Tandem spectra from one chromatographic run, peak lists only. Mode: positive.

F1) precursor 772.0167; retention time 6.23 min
ABUNDANT, > 50 %: m/z 117.0865 175.1318 186.1218 215.1435 233.1728 244.1656 273.1855 302.2077 389.2526 447.2946 505.3360 563.3765 679.4606 772.0178
LESS ABUNDANT, 15–50 %: m/z 99.0747 101.0907 115.0721 157.1017 157.1192 185.1158 214.1370 243.1577 331.2264 445.2790 621.4203 691.4951 692.4960 737.4991

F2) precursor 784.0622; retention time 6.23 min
ABUNDANT, > 50 %: m/z 784.0562
LESS ABUNDANT, 15–50 %: m/z 117.0860 186.1224 233.1744 621.4141 679.4752 781.5746
LOW ABUNDANCE, ≤ 15 %: m/z 115.0739 173.1133 175.1335 215.1464 244.1622 262.1943 273.1844 291.2171 302.2090 331.2262 360.7497 389.2502 418.7937 447.2928 505.3387 563.3864 680.4681 775.5472 776.0566 776.5476 777.5110

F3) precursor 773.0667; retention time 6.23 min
ABUNDANT, > 50 %: m/z 117.0873 186.1221 215.1427 244.1633 273.1869 302.2078 771.5146
LESS ABUNDANT, 15–50 %: m/z 81.0254 99.0754 101.0902 115.0711 157.1019 157.1181 175.1317 206.1384 233.1727 291.2137 331.2289 389.2551 447.2946 503.3192 505.3358 561.3611 563.3763 621.4178 679.4617 691.4966 737.5030

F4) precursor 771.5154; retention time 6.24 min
ABUNDANT, > 50 %: m/z 175.1291 186.1225 244.1642 771.5125
LESS ABUNDANT, 15–50 %: m/z 99.0764 115.0717 117.0862 157.1007 157.1194 185.1152 215.1448 233.1721 273.1844 291.2127 302.2051 331.2251 387.2383 389.2535 445.2778 447.2926 505.3372 563.3749 621.4196 679.4554 691.4904 737.4991 738.4998 768.5049

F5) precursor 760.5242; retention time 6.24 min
ABUNDANT, > 50 %: m/z 108.0821 117.0870 137.1034 166.1252 175.1307 204.1516 233.1750 291.2163
LESS ABUNDANT, 15–50 %: m/z 87.0380 99.0759 101.0917 115.0704 157.1204 195.1471 229.1432 262.1946 309.2274 320.2404 349.2564
LOW ABUNDANCE, ≤ 15 %: m/z 159.1393 200.1201 271.1967 367.2746 407.2992 425.3142 465.3419 541.3939 599.4458

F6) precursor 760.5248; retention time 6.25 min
ABUNDANT, > 50 %: m/z 108.0822 117.0864 137.1030 175.1299 204.1531 233.1744
LESS ABUNDANT, 15–50 %: m/z 87.0379 99.0755 101.0914 115.0713 157.1194 166.1258 195.1488 200.1188 262.1956 291.2172 483.3523
LOW ABUNDANCE, ≤ 15 %: m/z 159.1340 173.1153 186.1250 229.1429 231.1593 287.1822 349.2596 367.2698 425.3110 475.2869 541.3997

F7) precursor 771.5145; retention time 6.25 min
ABUNDANT, > 50 %: m/z 771.5153
LESS ABUNDANT, 15–50 %: m/z 115.0727 117.0873 157.1019 157.1185 175.1328 186.1216 215.1438 233.1733 244.1647 273.1870 302.2081 389.2507 447.2925 505.3333 563.3760 621.4146 679.4569
LOW ABUNDANCE, ≤ 15 %: m/z 99.0761 101.0923 185.1144 206.1383 313.1997 331.2254 691.4962 737.5030 768.5089 769.6772

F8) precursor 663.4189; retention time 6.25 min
ABUNDANT, > 50 %: m/z 663.4190
LOW ABUNDANCE, ≤ 15 %: m/z 215.1403 217.1084 243.1157 261.1278 313.2345 323.0802 337.1064 357.2644 358.2632 366.1407 401.2864 493.3819 495.2747 552.3201 555.4218 555.4903 556.4258 557.4290 607.3885 617.3924 643.4579 647.4953 661.1874 661.3065 661.3576 661.4061 661.4484

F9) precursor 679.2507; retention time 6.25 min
ABUNDANT, > 50 %: m/z 365.1349
LESS ABUNDANT, 15–50 %: m/z 337.1038 366.1398
LOW ABUNDANCE, ≤ 15 %: m/z 117.0858 133.0824 309.8385 338.1105 367.1405 675.4879 677.4603 677.4927 677.5289

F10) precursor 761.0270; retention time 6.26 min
ABUNDANT, > 50 %: m/z 117.0871 175.1312 233.1750
LESS ABUNDANT, 15–50 %: m/z 87.0390 99.0756 101.0907 108.0815 115.0714 137.1049 157.1194 166.1257 195.1492 204.1522 262.1951 291.2160 320.2383
LOW ABUNDANCE, ≤ 15 %: m/z 173.1149 176.1328 200.1208 229.1444 234.1770 258.1656 287.1838 349.2597 407.3013 425.3155 541.4008 757.5120

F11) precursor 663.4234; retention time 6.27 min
ABUNDANT, > 50 %: m/z 663.4226
LOW ABUNDANCE, ≤ 15 %: m/z 101.0924 187.1376 233.1763 287.2481 295.2211 302.2248 313.2359 323.0913 335.3487 357.2523 363.1425 365.1355 366.1594 367.1064 419.2148 437.2273 455.2436 495.2688 496.2689 551.3276 555.4260 556.4374 607.3919 618.3768 660.4873 661.4595 661.5068

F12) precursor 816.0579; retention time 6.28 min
ABUNDANT, > 50 %: m/z 337.1027 814.5541 816.0584
LESS ABUNDANT, 15–50 %: m/z 117.0889 133.0849 175.1294 302.2122 338.1099 735.5281 737.4993 812.5297 813.5482 814.0825
LOW ABUNDANCE, ≤ 15 %: m/z 101.0881 108.0835 191.1276 195.1491 244.1692 293.2140 441.2441 529.3196 583.3994 622.7064 811.5026 812.6347 812.9764 813.0767 813.9570

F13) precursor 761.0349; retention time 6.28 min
ABUNDANT, > 50 %: m/z 108.0804 117.0871 175.1305 233.1740
LESS ABUNDANT, 15–50 %: m/z 87.0400 99.0755 101.0921 133.0814 137.1048 166.1246 186.1235 200.1206 204.1528 258.1638 262.1954 262.7036 320.2403 445.2378 757.5472 759.5240
LOW ABUNDANCE, ≤ 15 %: m/z 97.0628 115.0689 147.1054 251.1849 291.2150 425.3005 505.3226 598.5555

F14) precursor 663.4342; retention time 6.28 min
ABUNDANT, > 50 %: m/z 551.3334 555.4235 607.3928
LESS ABUNDANT, 15–50 %: m/z 133.0822 149.0575 186.0974 313.2358 323.0888 339.2447 357.2579 365.1540 367.1154 401.2933 408.7880 411.3496 419.2175 439.2036 481.2585 495.2628 496.2716 552.3332 561.0453 577.3814 608.3944 643.4919 643.5849 661.4018 661.5070

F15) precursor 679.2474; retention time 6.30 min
ABUNDANT, > 50 %: m/z 365.1359
LESS ABUNDANT, 15–50 %: m/z 337.1058 366.1409
LOW ABUNDANCE, ≤ 15 %: m/z 108.0809 157.0824 183.0998 314.2020 338.1085 349.2229 533.3889 664.4463 675.4770 676.0776 677.4509

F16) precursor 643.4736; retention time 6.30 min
ABUNDANT, > 50 %: m/z 643.4697
LESS ABUNDANT, 15–50 %: m/z 641.4177 641.4694
LOW ABUNDANCE, ≤ 15 %: m/z 89.0564 124.9992 141.1577 153.0284 173.0918 177.0833 229.2028 232.0686 239.0441 241.0808 244.1604 301.0993 307.2829 325.1996 337.0965 363.2986 393.4318 413.3181 503.2997 585.3160 624.5594 640.3224 640.4714 640.6093 640.9431

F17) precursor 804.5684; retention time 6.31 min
ABUNDANT, > 50 %: m/z 117.0863 175.1313 186.1216 215.1412 244.1661 273.1852 302.2064 389.2601
LESS ABUNDANT, 15–50 %: m/z 81.0265 101.0917 115.0704 137.1048 157.1014 157.1186 185.1177 214.1352 233.1758 243.1613 264.1794 331.2293 447.2908 505.3355 563.3721 619.4015 621.4240 679.4556 738.5067 801.5497

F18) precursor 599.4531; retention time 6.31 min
ABUNDANT, > 50 %: m/z 599.4474
LESS ABUNDANT, 15–50 %: m/z 597.4104 597.4603
LOW ABUNDANCE, ≤ 15 %: m/z 85.0951 133.0823 141.1595 142.0952 153.0314 175.1317 185.1903 197.0540 207.2017 231.0635 257.0813 285.1195 299.0606 329.1695 335.2080 337.1043 365.1322 459.2766 516.3530 579.4628 593.1729 596.4207 596.4661 597.2977 597.8852

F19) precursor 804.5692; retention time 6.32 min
ABUNDANT, > 50 %: m/z 117.0873 175.1318 186.1226 215.1425 233.1737 273.1866 302.2073
LESS ABUNDANT, 15–50 %: m/z 99.0762 101.0930 115.0692 157.1179 159.1346 185.1126 243.1572 244.1649 272.1773 302.7093 331.2250 331.7295 360.2533 389.2543 447.2976 505.3299 563.3758 564.3764 621.4210 679.4525 737.5010

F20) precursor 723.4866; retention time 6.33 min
ABUNDANT, > 50 %: m/z 663.4516
LESS ABUNDANT, 15–50 %: m/z 495.2639 551.3281 607.3915 664.4522 685.4360 723.4776
LOW ABUNDANCE, ≤ 15 %: m/z 87.0358 115.0708 117.0865 137.1022 175.1286 195.1461 224.1651 291.2112 313.6908 327.0693 383.1377 384.1372 439.2024 440.1960 496.2722 552.3337 608.3903 665.4632 686.4431 721.5052 721.5417

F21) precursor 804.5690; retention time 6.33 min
ABUNDANT, > 50 %: m/z 117.0871 175.1303 186.1210 215.1453 244.1649 273.1855 302.2068 331.2260 447.2948
LESS ABUNDANT, 15–50 %: m/z 81.0260 99.0760 101.0910 115.0716 157.1016 157.1194 185.1147 233.1740 243.1570 272.1781 302.7113 360.2510 389.2521 505.3379 563.3764 621.4155 679.4621 737.5125 801.0317

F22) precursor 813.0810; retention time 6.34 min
ABUNDANT, > 50 %: m/z 811.5319
LESS ABUNDANT, 15–50 %: m/z 157.0987 186.1219 244.1648 679.4567 813.0795
LOW ABUNDANCE, ≤ 15 %: m/z 101.0906 117.0864 175.1320 214.1359 215.1457 233.1715 243.1611 274.1921 305.8765 476.3331 497.3422 505.3239 561.3588 563.3770 621.4172 652.5941 737.5019 795.5369 804.5605 804.6133 809.5814 810.5953

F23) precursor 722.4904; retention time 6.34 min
ABUNDANT, > 50 %: m/z 663.4537 664.4578
LESS ABUNDANT, 15–50 %: m/z 551.3301 607.3905 608.3952 685.4354
LOW ABUNDANCE, ≤ 15 %: m/z 99.0752 101.0887 108.0820 115.0702 117.0875 133.0850 175.1301 233.1776 439.1997 495.2655 496.2732 552.3331 553.3472 609.3974 665.4542 666.4628 686.4296 719.5247

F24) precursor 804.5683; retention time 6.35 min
ABUNDANT, > 50 %: m/z 117.0870 175.1308 186.1216 215.1434 244.1647 273.1858 302.2088 389.2538
LESS ABUNDANT, 15–50 %: m/z 99.0751 101.0912 115.0711 157.1018 157.1200 185.1122 214.1364 233.1729 272.1799 331.2260 360.2492 447.2937 505.3346 563.3764 621.4226 679.4633 737.5037 795.5430 800.5372 801.0358

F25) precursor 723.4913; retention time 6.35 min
ABUNDANT, > 50 %: m/z 663.4517
LESS ABUNDANT, 15–50 %: m/z 495.2656 551.3305 607.3928 608.3945 664.4575 685.4346
LOW ABUNDANCE, ≤ 15 %: m/z 87.0407 103.0715 117.0870 133.0826 175.1310 195.1431 383.1388 384.1463 439.2037 495.3257 496.2679 497.2795 552.3324 553.3363 609.3918 665.4603 666.4656 686.4399

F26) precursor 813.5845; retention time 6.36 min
ABUNDANT, > 50 %: m/z 811.5309 813.5873
LESS ABUNDANT, 15–50 %: m/z 117.0886 157.1187 175.1284 186.1242 233.1768 273.1933 302.2100 389.2463 447.2955 505.3390 563.3678 621.4225 652.5895 679.4659 810.6082 811.6071 812.0722
LOW ABUNDANCE, ≤ 15 %: m/z 99.0773 157.1003 215.1415 244.1682 331.2290 561.3599 634.5936 737.5021 795.5458

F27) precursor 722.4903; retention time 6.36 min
ABUNDANT, > 50 %: m/z 663.4528
LESS ABUNDANT, 15–50 %: m/z 495.2652 551.3290 607.3912 608.3969 664.4601
LOW ABUNDANCE, ≤ 15 %: m/z 117.0882 133.0834 175.1300 195.1436 233.1704 439.1957 496.2715 552.3303 609.3978 665.4548 685.4346 686.4406

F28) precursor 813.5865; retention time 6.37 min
ABUNDANT, > 50 %: m/z 811.5261 812.0735 813.5897
LESS ABUNDANT, 15–50 %: m/z 117.0884 157.1190 175.1314 186.1246 215.1430 233.1756 244.1666 273.1867 302.2056 331.2115 331.7274 360.2528 389.2663 447.2806 505.3359 563.3792 621.4226 622.4202 634.5889 652.5845 653.5930 679.4518 737.5003 738.5052 811.6022

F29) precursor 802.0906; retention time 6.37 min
ABUNDANT, > 50 %: m/z 117.0869 186.1224 215.1438 244.1656 273.1852 302.2068 447.2941 679.4628 800.5392
LESS ABUNDANT, 15–50 %: m/z 99.0752 101.0918 115.0720 157.1007 157.1176 175.1317 206.1375 233.1726 291.2194 331.2257 360.2493 389.2517 503.3199 505.3372 563.3754 621.4155 737.5009 795.5443 798.5162

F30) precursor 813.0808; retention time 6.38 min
ABUNDANT, > 50 %: m/z 811.5336 813.0815
LESS ABUNDANT, 15–50 %: m/z 157.1043 186.1232 244.1639 273.1890 331.2343 389.2542 447.2966 448.3008 505.3370 563.3796 621.4137 634.5763 652.5878 679.4589 737.5015 795.5444
LOW ABUNDANCE, ≤ 15 %: m/z 101.0919 115.0738 117.0899 133.0800 175.1283 215.1501 233.1762 371.2336 476.8355 503.3126

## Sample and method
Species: Homo sapiens
Acquired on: maXis
Sample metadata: material: skin; clinical group: healthy
Project: DrugMetabolism
